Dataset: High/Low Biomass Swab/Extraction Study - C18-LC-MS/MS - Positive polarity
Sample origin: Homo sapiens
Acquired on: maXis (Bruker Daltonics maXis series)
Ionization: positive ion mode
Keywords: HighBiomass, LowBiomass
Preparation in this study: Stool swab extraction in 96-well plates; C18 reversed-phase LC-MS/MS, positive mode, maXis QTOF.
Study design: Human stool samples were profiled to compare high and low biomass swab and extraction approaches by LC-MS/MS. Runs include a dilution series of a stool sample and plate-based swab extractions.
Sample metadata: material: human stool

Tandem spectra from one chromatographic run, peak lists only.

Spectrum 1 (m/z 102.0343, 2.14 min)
79.0163|431
84.9591|220
88.0228|1000
91.0222|233
97.0294|737

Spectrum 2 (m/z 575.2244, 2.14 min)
207.0623|123
233.0796|112
234.0915|114
261.1094|473
262.1121|224
337.1075|1000
338.1069|341
365.1346|470
389.0418|106
445.1288|117
469.8248|110
482.9601|123
492.8013|128
573.1035|127

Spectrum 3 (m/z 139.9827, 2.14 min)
80.9475|170
82.0277|231
97.0675|270
97.9889|103
98.9576|117
99.9529|189
108.0826|111
113.0602|136
116.9675|136
117.9704|120
121.9714|145
136.0386|47
138.0462|201
139.9809|1000

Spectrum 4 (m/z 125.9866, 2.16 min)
84.9585|1000
85.0608|195
91.0279|602
97.9947|390
98.9714|186
116.9662|585

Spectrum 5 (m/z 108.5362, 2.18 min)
77.9964|1000
87.0007|597
88.0216|883
96.0306|195
97.0304|948
102.9063|571

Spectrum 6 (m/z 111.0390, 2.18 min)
76.9290|36
88.0233|1000
90.0083|453
97.0277|985
99.0109|423
100.0145|496
106.0337|190

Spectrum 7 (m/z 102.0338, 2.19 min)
79.0175|530
79.0588|21
81.0351|102
88.0228|1000
88.0517|27
89.0277|129
91.0279|192
91.0468|135
97.0284|509
100.0334|195

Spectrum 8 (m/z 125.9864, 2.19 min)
84.9588|1000
97.0268|277
102.9728|189
110.9748|217
123.0445|273
125.9885|145

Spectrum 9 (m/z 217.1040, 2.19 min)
105.0308|700
125.9863|274
144.0016|363
160.9946|568
172.0979|389
184.1213|326
194.9433|337
195.0512|742
197.0121|405
200.0672|274
205.1270|316
207.0621|411
215.0257|332
217.1049|1000

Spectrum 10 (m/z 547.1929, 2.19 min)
105.0349|148
185.8411|118
233.0794|273
264.1560|118
337.1065|1000
338.1085|374
358.0988|187
365.1347|128
384.8062|143
465.2761|118
505.2856|143
526.9925|138
529.3411|155
538.5015|150

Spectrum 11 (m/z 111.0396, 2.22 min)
79.0213|629
87.0026|611
88.0228|1000
97.0298|537
99.0105|981

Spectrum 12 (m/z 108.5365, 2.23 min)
86.0096|612
89.0114|1000
89.0283|312
97.0284|962
98.0105|663

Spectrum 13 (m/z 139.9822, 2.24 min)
82.0279|201
83.0829|201
94.0767|273
95.0492|186
97.0249|320
98.9544|335
99.9569|191
116.9633|304
117.9652|206
120.0548|242
128.9967|330
129.0351|340
134.0562|268
139.9824|1000

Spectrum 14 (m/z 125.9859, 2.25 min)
84.9593|1000
86.0668|438
93.9842|358
108.0495|139

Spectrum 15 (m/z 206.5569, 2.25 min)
78.9864|539
99.0248|686
105.0344|1000
128.0410|549
145.0842|441
148.0132|569
151.1084|529
155.9789|441
160.9921|676
162.0078|1000
171.0796|549
194.0695|480
195.0451|657
204.0492|520

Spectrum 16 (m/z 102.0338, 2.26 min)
78.0210|29
79.0177|602
79.0518|47
80.0128|66
84.9600|69
88.0231|1000
89.0245|95
90.9634|28
91.0260|56
97.0276|88
98.0321|74
100.0304|88

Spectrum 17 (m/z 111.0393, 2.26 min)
87.0026|417
88.0224|830
90.0083|357
97.0288|346
99.0125|1000

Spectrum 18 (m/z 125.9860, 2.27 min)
84.0407|1000
84.9197|476
84.9607|991
99.0822|458
102.9729|346
108.9608|626
109.0625|374
111.9951|467
112.9418|355
115.0284|486
123.0314|514

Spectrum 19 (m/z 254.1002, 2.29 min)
105.0297|587
137.0654|439
149.0552|690
159.0255|426
167.0804|387
172.0947|1000
195.1022|394
209.1215|432
212.9629|406
230.0782|478
231.0382|503
238.7626|439
239.1226|432
254.1019|922

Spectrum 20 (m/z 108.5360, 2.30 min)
79.0182|1000
87.0052|918
97.0318|863

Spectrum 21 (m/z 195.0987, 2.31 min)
130.9984|648
133.0842|747
138.0705|604
149.9961|758
152.9692|583
154.0531|626
159.0982|791
170.9718|561
171.0667|692
173.0173|780
179.0898|549
190.0386|659
193.1096|539
195.0979|1000

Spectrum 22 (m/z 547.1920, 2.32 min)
233.0783|477
253.9961|208
285.0602|223
291.1582|204
317.0587|208
337.1035|1000
338.1084|458
373.0335|231
386.1490|188
420.0513|231
434.1565|208
435.4998|219
498.5123|238
499.1681|208

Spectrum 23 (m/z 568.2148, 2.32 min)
160.9911|143
251.1284|109
254.1021|200
266.8513|151
295.0829|111
337.1041|1000
338.1118|187
363.1429|113
433.0594|121
461.9114|111
499.1859|119
507.1196|111
507.2808|111
519.5339|141

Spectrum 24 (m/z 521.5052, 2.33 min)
95.8631|521
171.0068|403
282.1473|420
285.1442|428
296.1015|412
337.1069|798
363.9200|672
401.0822|487
442.4981|613
451.4934|487
454.9641|437
489.5623|706
498.4990|395
507.5006|1000

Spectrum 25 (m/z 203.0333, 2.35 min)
84.9581|672
97.9928|432
105.0328|552
130.0835|776
143.9976|832
144.1019|368
145.0013|392
160.9668|440
162.0056|1000
166.0564|416
178.9886|408
182.9120|400
185.1262|392
186.0010|512

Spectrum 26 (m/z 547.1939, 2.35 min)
105.0308|155
119.9567|147
160.9971|200
167.0340|155
229.0298|161
233.0825|184
234.0730|163
261.1047|153
272.9626|134
337.1059|1000
338.1106|368
444.9270|142
468.3000|137
468.8509|140

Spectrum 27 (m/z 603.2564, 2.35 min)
82.0242|324
136.0871|314
261.1186|324
321.2070|356
348.3315|298
364.1361|404
365.1378|1000
366.1391|495
421.1847|351
426.9699|399
430.1803|362
489.1092|356
553.8529|292
571.5238|367

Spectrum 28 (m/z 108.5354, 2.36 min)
87.0019|942
89.0208|72
95.0104|971
97.0268|1000
106.0296|739
107.0310|739

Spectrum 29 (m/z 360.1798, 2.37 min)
91.9979|221
105.0303|363
157.0933|128
163.0758|1000
172.0927|145
186.9160|148
188.0240|131
204.0322|142
241.1895|142
250.0885|131
297.8627|145
302.0913|172
341.9933|140
344.1808|134

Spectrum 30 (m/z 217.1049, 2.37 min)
81.0995|203
87.0379|254
105.0345|268
125.9885|207
139.1167|261
157.9317|185
172.1397|235
177.9767|199
183.1111|217
186.0472|217
194.0224|192
197.0165|199
199.9969|192
217.1038|1000

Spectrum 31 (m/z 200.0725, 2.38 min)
91.0545|667
95.0511|1000
95.0880|903
105.0349|681
119.0005|667
124.9996|736
141.9402|847
143.9989|750
158.0042|889
168.0918|986
173.1036|736
177.9805|695
181.9855|945
188.1112|889

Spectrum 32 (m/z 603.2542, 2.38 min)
172.0953|276
194.0640|349
261.1102|474
359.4169|380
365.1319|1000
366.1371|588
454.0064|422
463.2799|276
471.8997|276
485.9049|281
497.4994|312
526.9607|375
531.6675|302
597.2844|297

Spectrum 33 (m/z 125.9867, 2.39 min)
80.9564|409
81.0727|322
84.0443|309
84.9602|1000
85.9635|289
90.9919|121
95.0512|315
99.0426|242
102.9729|450
109.1145|54
123.0468|429
125.9895|235

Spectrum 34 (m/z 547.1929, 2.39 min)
99.0466|145
133.9678|193
172.0912|184
233.0735|238
234.0762|227
274.9801|161
323.0807|159
337.1046|1000
338.1098|161
399.0583|150
452.9861|150
518.9996|147
524.4947|207
527.0020|147

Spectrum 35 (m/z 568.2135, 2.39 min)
105.0329|191
172.0976|385
251.1241|181
254.0958|369
256.8847|181
337.1067|1000
337.1443|197
338.1053|197
365.1310|240
413.0923|194
430.8696|175
493.1544|181
500.0439|288
500.5152|214

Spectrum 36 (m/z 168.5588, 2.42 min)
80.9438|564
93.0689|624
115.0048|475
124.9573|574
139.0486|713
142.0349|475
144.9643|495
149.9660|1000
150.0617|624
151.0277|594
158.0640|683
161.0450|475
166.0692|683
167.0468|644

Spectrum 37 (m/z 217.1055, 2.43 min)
105.0359|952
106.0413|388
132.0037|339
158.0591|345
158.0804|352
169.0468|400
187.0872|333
195.0457|333
197.0146|388
198.0167|485
199.9941|352
204.0492|352
215.0889|327
217.1059|1000

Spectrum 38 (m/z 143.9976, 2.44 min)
84.9612|1000
104.0084|478
111.0418|504
113.9646|425
115.9642|469
115.9984|513
117.0737|434
120.0286|558
122.0167|513
125.9104|381
125.9839|734
126.9902|434
131.9603|416
143.9941|788

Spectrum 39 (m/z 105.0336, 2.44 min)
90.0196|195
90.5297|508
99.5299|559
105.0355|1000

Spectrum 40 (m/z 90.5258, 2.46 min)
79.0176|1000
87.9878|154
88.0233|916

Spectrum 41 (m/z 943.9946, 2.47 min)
105.0390|542
182.8261|851
223.9286|638
366.1614|596
434.0988|564
502.9424|553
605.8867|575
723.0635|564
753.3447|542
763.1499|617
781.6714|670
785.9742|532
822.8160|575
943.9920|1000

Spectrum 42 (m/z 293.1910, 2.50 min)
102.0922|379
123.1207|414
145.0508|296
160.8837|379
160.9928|320
172.1006|515
189.0259|296
193.1379|438
205.0417|320
235.0464|325
247.2388|337
270.9366|355
291.0397|320
293.1925|1000

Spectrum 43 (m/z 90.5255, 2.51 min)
79.0179|425
80.0199|370
87.0006|370
88.0240|1000

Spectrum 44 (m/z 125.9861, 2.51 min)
84.9587|1000
84.9783|247
97.9849|126
98.9595|242
106.9776|338
114.0241|364
125.9863|197

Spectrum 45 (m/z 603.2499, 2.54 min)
160.9895|390
261.1061|857
264.9968|416
292.2209|357
299.9352|377
311.0724|364
346.9895|351
365.1367|1000
427.0151|390
513.8846|357
553.7406|357
561.1196|383
598.1833|370
600.5587|364

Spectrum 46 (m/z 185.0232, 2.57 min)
84.9627|663
111.0796|495
113.0221|547
125.0641|674
141.9857|579
143.9953|716
147.9722|505
161.9674|495
162.0091|737
163.1139|1000
172.1032|642
175.0473|579
180.0169|516
181.9802|610

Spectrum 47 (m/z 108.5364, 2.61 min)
97.9889|282
100.0325|1000

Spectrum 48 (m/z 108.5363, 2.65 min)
87.0045|876
88.0220|638
96.0150|219
97.0268|486
98.0144|628
106.0337|1000

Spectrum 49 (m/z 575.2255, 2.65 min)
149.0576|238
261.1135|694
262.1123|221
270.9430|224
290.9514|206
336.2086|224
337.1040|1000
338.1019|473
346.1088|206
365.1349|488
365.1804|221
366.1370|327
367.1403|331
520.6676|214

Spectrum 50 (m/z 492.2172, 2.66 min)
161.0022|290
172.0982|318
173.0957|286
183.1030|300
194.0806|332
198.0644|290
254.0998|548
261.1095|1000
261.1530|300
262.1151|392
323.0592|300
331.2224|277
362.8968|286
394.2274|327

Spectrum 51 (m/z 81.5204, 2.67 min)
79.0185|1000
79.0341|162

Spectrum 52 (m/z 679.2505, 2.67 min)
179.0020|90
295.9819|82
315.7433|100
317.9126|89
337.1063|290
338.1093|170
365.1353|1000
365.1995|108
366.1414|249
440.3095|125
460.1571|79
564.1524|83
619.9836|78
645.5385|78

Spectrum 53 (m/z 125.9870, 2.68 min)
84.9594|594
88.0237|667
106.9920|458
113.0623|562
125.9841|1000

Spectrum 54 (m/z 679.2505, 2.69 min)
105.0349|69
330.9881|57
337.1052|503
338.1064|131
365.1364|1000
365.2011|54
366.1376|254
388.9241|55
397.0431|50
417.0293|68
428.9732|58
434.0945|70
437.0946|55
642.5514|59

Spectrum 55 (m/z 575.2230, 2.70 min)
105.0431|139
201.1091|141
233.0751|148
261.1106|335
262.1116|185
267.1438|155
284.0274|148
337.1025|1000
338.1108|429
365.1352|492
366.1425|238
473.0579|129
488.1777|132
492.0643|132

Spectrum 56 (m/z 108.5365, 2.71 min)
79.0147|924
87.0026|833
88.0219|651
96.1027|212
97.0289|1000
97.9888|576
98.0085|697
106.0317|333

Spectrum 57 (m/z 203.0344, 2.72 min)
87.0397|465
105.0322|491
130.0874|456
139.0628|570
143.9962|1000
150.0740|553
161.0552|553
162.0028|579
163.0141|623
167.0418|474
180.0207|737
185.0127|447
189.1297|465
200.0757|526

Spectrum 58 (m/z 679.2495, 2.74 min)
105.0329|85
200.1770|81
278.1343|74
318.8669|64
337.1060|621
338.1027|151
365.1347|1000
365.2071|80
366.1399|148
377.1615|64
386.1257|97
431.4847|82
466.5337|87
590.2549|64

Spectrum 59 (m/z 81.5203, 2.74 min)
78.9581|293
79.0174|1000

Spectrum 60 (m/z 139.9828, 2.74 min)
82.0259|683
84.9618|406
88.0219|456
95.0880|1000
98.9813|436
113.9625|505
116.9663|505
117.9661|485
118.0590|544
120.9824|416
121.9707|366
128.0613|416
132.0129|465
139.9828|990

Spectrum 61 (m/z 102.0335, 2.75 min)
75.0073|133
79.0178|481
79.0748|82
84.9600|172
84.9728|99
85.8861|68
88.0228|1000
89.0189|203
91.0275|457
97.0272|126
98.0282|150
98.0479|174
100.0324|133
102.0347|150

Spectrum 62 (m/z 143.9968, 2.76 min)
84.0425|292
84.9581|1000
97.9928|319
100.9892|227
101.0072|281
102.8902|189
103.0476|292
103.0718|216
121.9663|384
122.0201|595
125.9870|195
126.9478|303
134.0171|346
143.9943|260

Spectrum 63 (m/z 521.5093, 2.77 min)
160.9897|690
224.0923|570
237.0453|530
261.1117|520
265.0294|530
309.1646|520
336.8179|610
337.1019|540
338.1145|660
380.3771|630
395.9823|740
487.1594|540
498.4948|1000
507.4962|590

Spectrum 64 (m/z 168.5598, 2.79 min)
105.0341|971
121.9708|543
123.0777|515
123.1183|602
125.0820|543
126.9537|592
139.9858|670
140.9839|524
144.9598|1000
146.0318|524
155.1458|622
156.0759|718
157.0429|757
158.0668|825

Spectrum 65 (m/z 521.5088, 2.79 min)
105.0350|496
228.0562|461
279.1433|539
338.1036|461
342.2042|496
395.4880|539
395.9869|513
442.4986|487
451.4988|530
474.0534|496
498.4927|1000
499.0032|530
507.4956|701
509.9897|624

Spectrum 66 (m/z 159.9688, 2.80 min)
97.0649|802
113.0645|482
113.9711|765
115.9793|444
119.9743|802
121.0503|691
137.9912|802
143.1095|765
148.0545|1000

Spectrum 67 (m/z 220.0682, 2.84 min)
97.9907|382
99.9946|390
105.0362|588
160.1531|537
160.9895|522
166.0436|566
178.9981|559
188.1302|471
197.0052|382
197.9328|537
200.0609|463
200.9455|382
204.1457|522
220.0665|1000

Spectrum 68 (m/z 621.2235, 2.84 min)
169.0439|125
193.0625|41
220.0678|279
236.9869|44
238.0778|239
239.0830|71
281.1378|50
289.1007|46
295.1955|43
307.1100|1000
308.1111|163
309.1133|57
365.1014|55
402.1538|42

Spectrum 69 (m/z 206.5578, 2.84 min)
84.9606|268
97.9691|277
105.0329|1000
127.0395|232
130.0986|232
141.9804|268
143.9893|303
160.9870|241
180.0044|259
183.9918|322
193.0735|281
195.0473|491
198.0157|250
203.0280|237

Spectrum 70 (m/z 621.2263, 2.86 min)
155.8323|109
169.0467|147
207.1222|111
220.0675|482
238.0795|518
239.0854|201
289.1006|198
307.1109|1000
307.1515|127
308.1160|187
309.1110|115
365.1361|97
417.8943|105
499.5101|103

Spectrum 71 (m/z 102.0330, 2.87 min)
77.0860|166
79.0172|1000
84.9636|147
88.0236|831
91.0232|377
91.9025|199
97.0277|862
97.0640|86
98.0301|150
100.0423|153

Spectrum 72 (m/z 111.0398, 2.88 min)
79.0217|310
88.0214|1000
93.0420|321
97.0287|604
99.0149|219
100.9372|139
100.9891|155

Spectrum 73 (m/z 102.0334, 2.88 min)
79.0174|744
82.0188|51
84.9609|86
84.9819|85
88.0227|1000
88.1244|24
91.0279|96
94.9871|57
96.0208|39
96.9034|53
96.9504|68
97.0284|262
99.8892|22
100.0344|67

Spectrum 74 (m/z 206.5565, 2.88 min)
105.0327|1000
125.9862|448
143.9940|372
145.9691|407
149.0648|317
160.9932|607
161.9976|393
164.9923|359
165.9949|359
182.9846|324
192.1106|400
195.0470|704
197.0051|317
204.0548|855

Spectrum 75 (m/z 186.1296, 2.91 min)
104.9656|430
105.0343|554
135.0778|479
143.9989|1000
144.9955|496
145.1083|496
145.9307|785
146.0460|604
149.0964|504
162.0071|686
163.1118|942
163.1333|545
168.9771|438
181.1256|479

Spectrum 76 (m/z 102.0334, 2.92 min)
79.0177|734
80.0342|77
84.9600|93
88.0226|1000
88.1133|88
97.0283|163
97.0778|35
100.0305|123

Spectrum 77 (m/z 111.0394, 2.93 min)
77.9965|89
79.0156|553
88.0216|488
90.0102|634
97.0301|1000
97.9888|431
99.0108|943

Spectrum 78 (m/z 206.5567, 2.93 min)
99.0783|411
105.0325|1000
107.0331|271
148.0859|331
159.1007|318
160.9886|755
167.9785|311
179.0007|868
180.0036|430
184.0783|537
185.0209|285
190.0194|278
195.0485|371
204.0548|364

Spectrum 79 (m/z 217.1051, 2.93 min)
105.0324|386
143.0938|232
150.0448|215
154.0432|279
155.0046|305
160.9922|262
162.9887|378
175.9139|249
177.1263|266
179.0073|464
195.0495|210
197.0155|258
205.0588|266
217.1068|1000

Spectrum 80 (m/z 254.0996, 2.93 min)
87.0379|551
105.0319|467
109.1061|514
125.9819|458
133.0911|477
145.0555|448
167.0701|710
172.0949|794
176.0352|523
194.0834|505
195.1207|477
225.0934|486
243.0922|477
254.0964|1000

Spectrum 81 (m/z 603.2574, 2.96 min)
145.0195|365
178.9993|320
261.1111|506
284.2084|427
337.0952|343
350.2677|337
365.1385|1000
365.1805|326
366.1385|382
415.1111|326
426.9784|320
444.3949|388
500.6797|343
534.0909|376

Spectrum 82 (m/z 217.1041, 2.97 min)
105.0339|326
157.9491|316
158.1166|285
160.9946|259
178.9953|270
179.0285|316
180.0035|554
181.0908|306
195.0498|352
204.0531|264
209.0697|301
214.1075|290
215.0234|332
217.1070|1000

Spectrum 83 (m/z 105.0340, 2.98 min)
75.6474|505
90.5297|476
96.4089|126
101.5314|699
103.1182|563
103.5244|612
105.0316|1000

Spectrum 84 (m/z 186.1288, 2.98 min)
99.0624|524
99.9648|514
105.0329|876
123.0842|495
123.9754|552
127.1001|629
141.0628|638
143.9970|1000
145.1067|714
148.0713|486
162.0070|972
163.1160|810
167.9784|667
180.0622|524

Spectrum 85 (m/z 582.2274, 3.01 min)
267.1570|214
268.1145|503
271.0083|129
293.1087|122
302.0497|141
307.1400|136
322.0627|167
337.1046|1000
338.1097|630
365.1346|134
375.0906|134
378.4674|160
388.2340|165
486.0317|134

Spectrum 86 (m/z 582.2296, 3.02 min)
267.0656|359
267.1613|401
268.1046|411
337.1071|1000
338.1050|479
364.7054|276
365.1307|406
408.0482|266
491.8787|276
495.9526|276
503.8384|271
518.5417|344
534.3156|271
541.3425|302

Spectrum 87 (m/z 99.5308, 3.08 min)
79.0182|461
82.0153|483
97.0268|1000

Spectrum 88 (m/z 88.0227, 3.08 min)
87.0063|1000

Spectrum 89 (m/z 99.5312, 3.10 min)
79.0182|454
80.0430|231
82.0117|161
83.0774|169
87.0026|485
88.0226|1000
97.0259|469

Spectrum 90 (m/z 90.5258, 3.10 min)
79.0178|371
87.0052|296
88.0229|1000
88.0704|75

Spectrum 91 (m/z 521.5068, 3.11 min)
172.0979|518
188.0430|482
229.0734|423
246.0615|416
312.9619|621
323.1414|409
367.1282|525
430.9891|423
457.5463|453
458.4568|445
498.4919|891
507.4929|1000
507.5199|540
509.9846|496
